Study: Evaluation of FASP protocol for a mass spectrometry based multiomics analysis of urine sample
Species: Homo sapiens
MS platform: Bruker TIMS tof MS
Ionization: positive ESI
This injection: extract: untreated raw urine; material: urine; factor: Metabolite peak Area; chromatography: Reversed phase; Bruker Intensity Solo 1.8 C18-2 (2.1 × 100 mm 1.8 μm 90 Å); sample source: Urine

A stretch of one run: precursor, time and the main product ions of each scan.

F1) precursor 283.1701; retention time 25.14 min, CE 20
43.017:82 43.058:68 45.034:100 45.043:65 46.987:13 49.334:13 51.384:13 55.018:60 55.845:13 55.944:96 56.941:59 71.084:75 89.060:84 90.977:59 124.080:78 133.089:54 137.127:35 210.122:85

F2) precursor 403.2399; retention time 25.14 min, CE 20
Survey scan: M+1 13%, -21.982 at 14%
112.118:11 173.083:11 183.129:11 294.683:11 299.712:11 305.379:11 316.842:11 323.072:11 403.236:100

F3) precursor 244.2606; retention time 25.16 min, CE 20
44.049:100 58.982:26 76.080:26 91.117:26 129.838:26 155.161:26 169.966:26 244.257:91

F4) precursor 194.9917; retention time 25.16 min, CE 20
45.032:85 52.339:17 55.053:88 55.492:17 56.964:85 71.885:17 82.065:88 94.237:17 98.400:17 132.567:17 139.107:17 170.984:100 177.098:90 179.948:17 185.605:17

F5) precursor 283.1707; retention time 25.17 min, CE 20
45.033:100 55.054:24 55.929:28 57.069:50 81.740:5 81.826:5 85.328:5 89.227:5 93.713:5 103.378:26 104.049:5 133.080:20 181.156:22 225.032:21

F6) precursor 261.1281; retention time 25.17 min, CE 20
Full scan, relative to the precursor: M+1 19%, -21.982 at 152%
43.017:43 54.931:9 61.903:9 105.026:9 108.034:9 130.982:42 176.980:56 198.781:9 207.870:9 209.885:9 212.043:9 225.220:9 261.124:100

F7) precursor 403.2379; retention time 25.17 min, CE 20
134.179:14 136.006:14 234.872:22 263.114:14 271.087:14 274.826:14 278.256:14 290.147:14 293.821:14 315.255:14 345.413:14 388.336:14 403.243:100

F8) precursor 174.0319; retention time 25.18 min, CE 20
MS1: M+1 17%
42.956:12 54.947:100 106.089:13 129.053:76 158.960:12

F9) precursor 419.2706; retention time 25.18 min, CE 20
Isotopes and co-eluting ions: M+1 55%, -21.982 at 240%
141.120:6 214.008:23 256.971:6 267.266:26 293.217:6 310.363:6 327.736:6 341.261:14 350.947:6 388.435:6 402.235:6 419.273:100

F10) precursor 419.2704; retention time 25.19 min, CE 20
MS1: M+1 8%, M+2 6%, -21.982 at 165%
45.024:8 97.039:8 110.099:8 115.008:8 175.219:8 187.180:8 204.764:8 206.005:8 271.113:8 280.041:8 322.976:8 366.037:8 398.010:8 408.710:8 419.271:100

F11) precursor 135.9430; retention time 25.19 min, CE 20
86.962:25 88.991:100 100.048:25 116.021:25

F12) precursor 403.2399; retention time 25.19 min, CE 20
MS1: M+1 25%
78.935:17 151.936:77 161.805:17 183.810:17 237.907:17 258.885:38 296.846:17 335.944:17 403.245:100

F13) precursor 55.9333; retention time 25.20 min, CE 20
53.644:100

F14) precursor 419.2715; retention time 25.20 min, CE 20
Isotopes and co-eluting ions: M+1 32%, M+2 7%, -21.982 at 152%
57.067:90 76.080:13 87.067:13 115.859:13 185.194:13 192.921:13 202.823:13 202.843:13 216.959:13 224.054:13 248.079:13 257.031:13 281.959:13 285.220:41 291.261:13 317.321:13 355.849:100 356.062:13

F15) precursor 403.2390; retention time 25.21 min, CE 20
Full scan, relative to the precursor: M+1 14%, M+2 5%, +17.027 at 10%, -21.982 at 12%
78.005:17 80.949:54 81.017:17 108.132:17 113.974:58 116.903:17 130.836:17 150.933:67 178.006:100 210.913:94 268.877:17 287.952:42 312.292:73 324.911:17 370.794:17 390.417:17 403.237:96

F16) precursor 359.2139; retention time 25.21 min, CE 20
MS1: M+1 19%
43.054:84 61.038:100 233.057:12 271.789:55 284.173:27 292.225:12 359.213:34

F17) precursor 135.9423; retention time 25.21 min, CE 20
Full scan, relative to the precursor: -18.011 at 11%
55.979:63 63.000:100 87.902:17 87.941:17 115.061:17

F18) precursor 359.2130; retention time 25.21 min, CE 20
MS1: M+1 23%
63.089:11 66.079:11 71.085:100 83.021:64 92.013:11 143.878:20 150.926:11 161.094:57 167.895:11 191.805:11 200.990:11 210.916:49 224.831:11 224.883:11 231.799:11 265.030:35 316.007:46 359.210:31

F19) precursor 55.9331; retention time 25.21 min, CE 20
41.558:100 51.812:100 53.976:100

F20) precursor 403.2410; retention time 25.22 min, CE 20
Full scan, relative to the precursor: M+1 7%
55.081:11 75.031:11 83.112:11 102.924:11 104.936:11 143.015:11 176.804:11 209.237:11 215.794:11 284.265:11 287.071:11 289.098:11 291.846:11 313.271:11 321.064:11 339.827:11 364.070:11 403.237:100

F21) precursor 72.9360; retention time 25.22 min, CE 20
47.177:24 48.401:24 55.934:100 61.186:24 69.032:24

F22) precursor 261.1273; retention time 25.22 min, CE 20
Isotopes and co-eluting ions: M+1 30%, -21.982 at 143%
40.040:10 51.942:34 86.880:10 93.949:10 102.027:13 115.061:10 119.130:10 120.104:10 130.977:44 143.000:100 145.963:10 160.018:10 167.962:10 196.183:10 261.127:58

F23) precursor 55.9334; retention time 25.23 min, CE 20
47.393:100 48.008:100 53.072:100

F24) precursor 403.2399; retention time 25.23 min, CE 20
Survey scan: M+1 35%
76.069:21 122.852:21 141.980:21 151.916:21 199.047:21 255.298:21 258.323:21 262.217:21 267.099:21 291.114:95 294.252:21 300.169:21 328.103:21 356.335:21 370.338:21 384.776:21 397.267:21 403.238:100

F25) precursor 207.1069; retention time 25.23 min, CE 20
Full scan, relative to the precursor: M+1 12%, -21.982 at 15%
60.988:100 62.094:100 66.949:100 154.998:100 155.872:100 165.007:100 175.936:100 176.038:100 186.222:100

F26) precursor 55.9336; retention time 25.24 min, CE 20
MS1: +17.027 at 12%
40.711:100

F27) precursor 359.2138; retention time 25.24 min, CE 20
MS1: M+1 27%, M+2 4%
43.992:13 45.032:100 83.020:52 83.112:13 89.085:13 103.998:13 181.228:13 198.954:13 219.171:13 221.799:13 237.985:13 256.955:51 262.706:13 290.147:13 299.794:13 315.880:13 329.859:13 359.217:94

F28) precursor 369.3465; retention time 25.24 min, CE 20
45.031:100 61.038:63 109.029:14 112.954:14 121.007:14 138.085:14 142.042:14 147.080:75 148.117:24 153.147:14 160.126:84 225.933:14 227.123:78 228.975:14 239.870:87 251.822:14 259.177:14 316.149:14

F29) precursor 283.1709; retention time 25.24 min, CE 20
42.013:6 43.054:22 44.016:43 45.033:74 55.053:39 57.070:100 59.273:6 64.140:6 65.939:6 67.053:31 69.070:18 73.046:24 81.068:20 88.091:6 99.546:6 181.042:18 195.122:26 213.405:25

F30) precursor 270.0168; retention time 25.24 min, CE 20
59.972:65 114.039:17 130.997:100 227.960:56 234.025:17 263.012:17

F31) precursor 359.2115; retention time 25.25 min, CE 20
57.070:100 57.903:17 108.993:17 165.858:59 175.827:17 220.278:17 231.039:17 266.998:17 287.817:17 316.920:80

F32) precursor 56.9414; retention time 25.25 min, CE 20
44.126:100 50.373:100

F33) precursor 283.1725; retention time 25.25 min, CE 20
43.054:57 43.294:5 45.033:100 45.571:10 49.396:5 55.053:86 67.055:37 68.056:5 70.432:5 71.086:22 74.030:22 176.992:24 207.997:30 212.196:27 243.236:19

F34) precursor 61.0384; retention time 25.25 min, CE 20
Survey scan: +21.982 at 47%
46.153:100 52.857:60 53.570:60 54.728:60

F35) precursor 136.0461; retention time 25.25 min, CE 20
49.810:100 56.887:100 70.358:100 71.416:100 71.959:100 85.432:100 93.295:100 130.994:100 131.758:100 133.089:100

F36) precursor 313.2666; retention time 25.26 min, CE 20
45.033:100 51.067:15 58.040:15 69.936:15 89.904:15 99.110:15 128.934:15 177.984:15 241.802:15 247.921:15 275.077:15 289.906:15 296.851:15 303.840:15

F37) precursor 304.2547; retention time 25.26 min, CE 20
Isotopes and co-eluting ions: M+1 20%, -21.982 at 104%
56.942:100 128.029:15 179.894:15 181.048:77 192.101:15 195.110:45 209.864:38 245.950:97 254.136:15 258.808:15 298.255:15

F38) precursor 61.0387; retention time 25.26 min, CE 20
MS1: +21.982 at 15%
44.979:100

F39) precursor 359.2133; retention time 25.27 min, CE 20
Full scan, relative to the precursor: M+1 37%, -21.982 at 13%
45.033:81 56.935:17 116.052:17 119.882:17 120.134:17 122.836:17 132.891:57 134.028:100 156.972:68 157.989:17 170.048:17 215.997:17 221.256:19 265.818:79 271.088:74 272.933:17 301.915:57 328.251:17

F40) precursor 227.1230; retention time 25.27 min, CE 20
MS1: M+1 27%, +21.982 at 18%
43.054:100 77.039:79 98.891:14 99.935:14 148.921:44 197.224:14

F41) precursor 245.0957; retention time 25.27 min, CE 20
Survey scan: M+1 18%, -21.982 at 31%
57.068:83 57.078:18 62.999:12 126.101:12 150.937:40 187.012:100 196.952:50 199.118:12 226.248:61 245.094:50

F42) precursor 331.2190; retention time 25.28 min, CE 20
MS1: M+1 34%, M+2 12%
57.069:100 90.946:52 132.901:46 150.914:40 151.912:16 171.978:55 173.981:41 191.992:32 209.939:27 209.961:28 211.876:53 212.973:54 217.012:51 221.224:35 227.949:24 272.977:34 314.079:42 331.221:58

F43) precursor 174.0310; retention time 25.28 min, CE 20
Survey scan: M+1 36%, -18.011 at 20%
43.807:20 50.445:20 57.231:20 58.463:20 70.385:20 71.151:20 79.555:20 93.405:20 95.069:20 104.047:100 108.892:20

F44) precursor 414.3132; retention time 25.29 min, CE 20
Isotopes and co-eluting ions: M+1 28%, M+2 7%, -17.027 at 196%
68.878:17 91.076:91 120.023:17 122.069:100 147.089:81 256.950:17 262.131:17 271.150:81 331.866:85 367.223:17

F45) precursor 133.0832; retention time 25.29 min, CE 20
40.168:18 41.745:18 44.990:92 45.032:100 52.946:18 56.431:18 57.420:18 66.266:18 71.345:18 79.819:18 86.353:18 107.507:18

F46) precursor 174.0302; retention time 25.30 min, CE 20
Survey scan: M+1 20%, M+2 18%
40.509:14 52.798:14 64.495:14 70.263:14 71.753:14 73.560:14 78.996:100 80.274:14 81.390:14 83.046:71 100.590:14 112.175:14 125.315:14 133.089:14 133.249:14 135.292:14 145.492:14 161.305:14

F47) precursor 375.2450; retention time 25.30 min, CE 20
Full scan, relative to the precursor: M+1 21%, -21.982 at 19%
59.962:3 97.040:3 125.030:3 132.846:3 166.122:3 211.995:3 227.272:3 227.977:11 272.331:3 278.004:3 303.205:3 315.012:12 333.971:3 335.844:12 350.668:3 368.410:3 375.245:100

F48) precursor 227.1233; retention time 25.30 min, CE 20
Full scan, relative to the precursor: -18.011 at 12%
49.032:100 59.911:100 204.189:100

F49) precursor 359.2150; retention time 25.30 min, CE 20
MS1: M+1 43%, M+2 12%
75.026:100 148.097:14 192.069:14 212.943:49 250.725:14 268.712:14 271.087:14 280.023:14 282.839:14 293.785:14 295.828:14 321.086:14 336.106:14 337.675:14 341.295:78 353.191:14 359.211:23

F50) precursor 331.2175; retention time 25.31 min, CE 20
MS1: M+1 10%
41.039:36 87.976:50 132.900:84 147.956:30 151.899:40 156.981:39 163.973:52 167.914:45 173.010:38 180.905:34 181.051:62 208.951:48 209.960:53 210.003:47 231.008:41 257.245:46 270.019:36 331.216:100

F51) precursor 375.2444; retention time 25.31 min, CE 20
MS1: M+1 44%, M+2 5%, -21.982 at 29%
41.987:3 50.917:3 55.934:11 72.055:3 118.147:3 161.166:3 173.830:3 182.874:3 191.109:3 273.931:3 291.312:3 320.816:3 334.261:3 351.109:3 362.764:3 375.243:100

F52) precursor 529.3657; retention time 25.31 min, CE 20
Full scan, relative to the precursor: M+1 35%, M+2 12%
135.113:15 135.936:15 144.100:15 176.052:15 178.092:69 203.847:15 218.815:15 274.082:15 313.930:100 317.250:64 370.879:43 392.874:72 403.143:15 406.407:15 529.367:36

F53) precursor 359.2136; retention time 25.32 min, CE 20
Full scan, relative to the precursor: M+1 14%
77.876:100 93.032:100 113.982:100 139.177:100 184.104:100 194.198:100 235.046:100 299.163:100 300.257:100 300.872:100

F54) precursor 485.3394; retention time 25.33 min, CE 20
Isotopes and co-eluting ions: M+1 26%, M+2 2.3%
45.040:98 57.069:94 67.891:19 174.992:19 223.260:19 231.044:69 245.197:85 250.735:19 253.142:100 261.241:19 271.149:67 302.352:19 306.366:19 315.177:69 329.117:19 336.977:19 341.684:19 359.201:56

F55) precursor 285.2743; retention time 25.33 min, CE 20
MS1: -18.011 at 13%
45.033:100 46.029:35 159.018:8 211.937:8 243.047:47

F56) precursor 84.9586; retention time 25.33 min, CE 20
40.969:100 61.953:41 64.932:41 68.962:41

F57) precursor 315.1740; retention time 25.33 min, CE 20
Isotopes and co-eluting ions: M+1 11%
57.069:100 62.948:13 125.937:28 128.000:94 142.006:55 148.918:15 149.901:76 161.869:13 177.897:96 185.149:52 245.953:49 247.147:66 268.995:13 276.078:13 286.794:13 312.287:13

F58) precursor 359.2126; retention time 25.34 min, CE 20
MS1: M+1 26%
41.948:23 65.998:23 101.108:23 123.129:23 167.913:64 202.951:95 228.950:74 247.787:23 269.310:23 277.745:23 285.275:92 289.975:23 300.229:23 302.877:23 359.213:100

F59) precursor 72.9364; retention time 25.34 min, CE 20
52.645:27 54.808:27 55.935:100 58.040:27 61.808:27

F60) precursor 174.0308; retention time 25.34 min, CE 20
40.160:25 43.593:25 65.282:25 65.947:25 70.599:25 79.485:25 98.219:25 116.518:25 119.645:25 129.062:100 138.126:25 171.741:25
